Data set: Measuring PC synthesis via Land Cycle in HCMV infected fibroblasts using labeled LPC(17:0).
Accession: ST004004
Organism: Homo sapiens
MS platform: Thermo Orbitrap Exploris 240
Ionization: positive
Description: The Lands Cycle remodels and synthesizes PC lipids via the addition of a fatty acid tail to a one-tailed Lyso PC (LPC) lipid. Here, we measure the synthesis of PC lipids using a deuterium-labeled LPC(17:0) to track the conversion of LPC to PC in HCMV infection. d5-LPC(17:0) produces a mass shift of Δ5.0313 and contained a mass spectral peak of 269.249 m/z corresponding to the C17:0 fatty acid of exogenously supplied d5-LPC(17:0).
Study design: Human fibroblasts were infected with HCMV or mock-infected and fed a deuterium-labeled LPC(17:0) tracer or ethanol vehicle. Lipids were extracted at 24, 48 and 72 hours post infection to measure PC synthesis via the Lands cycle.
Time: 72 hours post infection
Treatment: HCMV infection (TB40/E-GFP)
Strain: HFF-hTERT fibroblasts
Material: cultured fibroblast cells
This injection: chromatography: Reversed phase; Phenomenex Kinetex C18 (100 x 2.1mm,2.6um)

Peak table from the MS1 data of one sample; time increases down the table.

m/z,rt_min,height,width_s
296.295,4.39,1.0e5,17
548.335,4.39,1.0e5,16
552.270,4.42,9.7e4,16
337.156,4.43,9.7e4,14
512.416,4.44,1.6e5,13
673.317,4.45,6.3e5,21
228.232,4.45,2.8e5,21
481.207,4.45,2.6e5,23
425.144,4.45,1.8e5,22
221.008,4.45,1.7e5,23
556.442,4.45,1.5e5,13
316.178,4.46,4.6e5,14
530.288,4.46,2.7e5,16
482.405,4.46,2.2e5,19
716.458,4.46,2.0e5,15
653.341,4.46,1.7e5,14
688.427,4.46,1.3e5,17
549.416,4.46,1.1e5,8
570.355,4.46,9.1e4,14
298.310,4.47,1.4e5,17
572.273,4.47,1.2e5,19
468.390,4.47,1.2e5,13
741.305,4.48,1.0e5,15
347.335,4.49,9.2e5,18
528.309,4.49,7.2e5,17
550.291,4.49,3.2e5,16
387.289,4.50,2.2e5,18
690.458,4.50,2.2e5,12
536.335,4.50,1.0e5,14
274.094,4.52,4.5e5,15
611.343,4.52,2.9e5,28
285.242,4.54,3.3e5,13
438.379,4.54,3.1e5,22
695.413,4.54,1.1e5,11
660.359,4.55,2.8e5,10
744.453,4.55,1.1e5,8
665.314,4.56,1.4e5,9
328.321,4.56,9.3e4,18
424.363,4.57,1.0e5,13
594.376,4.57,9.5e4,13
213.076,4.58,1.0e6,10
402.285,4.58,4.0e5,8
497.343,4.58,3.6e5,16
707.398,4.58,3.2e5,8
546.355,4.58,3.0e5,14
446.420,4.58,1.9e5,13
376.319,4.58,1.7e5,13
446.338,4.58,1.4e5,9
431.320,4.58,1.3e5,3
661.362,4.58,1.2e5,8
514.290,4.58,1.1e5,13
996.605,4.58,9.9e4,6
363.310,4.58,9.7e4,17
336.326,4.59,5.8e5,13
325.235,4.59,3.9e5,13
492.309,4.59,1.8e5,11
345.217,4.59,1.7e5,9
578.437,4.59,1.2e5,9
251.047,4.59,1.2e5,13
354.410,4.59,1.1e5,9
299.062,4.59,9.8e4,30
426.358,4.60,3.1e5,14
381.167,4.60,2.2e5,14
351.289,4.60,9.7e4,8
364.293,4.62,9.9e4,13
556.303,4.62,9.8e4,11
586.243,4.63,1.1e5,13
504.309,4.64,1.2e6,13
403.398,4.64,5.0e5,11
270.142,4.64,4.0e5,11
524.335,4.64,2.3e5,12
271.095,4.64,1.7e5,12
547.359,4.64,1.1e5,11
658.510,4.64,9.9e4,32
373.350,4.64,9.2e4,13
339.289,4.65,6.7e5,13
402.375,4.65,5.3e5,11
430.316,4.65,5.1e5,10
524.273,4.65,4.9e5,13
241.068,4.65,4.8e5,11
527.387,4.65,4.7e5,16
363.289,4.65,4.5e5,12
319.284,4.65,3.2e5,11
608.392,4.65,2.3e5,12
648.423,4.65,2.1e5,18
501.371,4.65,1.9e5,14
394.353,4.65,1.8e5,20
570.457,4.65,1.8e5,25
385.258,4.65,1.7e5,9
526.431,4.65,1.5e5,30
337.329,4.65,1.5e5,13
416.301,4.65,1.5e5,8
401.379,4.65,1.3e5,11
297.240,4.65,1.2e5,10
336.311,4.65,1.2e5,9
403.288,4.65,1.1e5,7
614.484,4.65,1.1e5,33
311.185,4.65,9.6e4,9
572.437,4.65,9.5e4,8
319.299,4.66,9.1e4,11
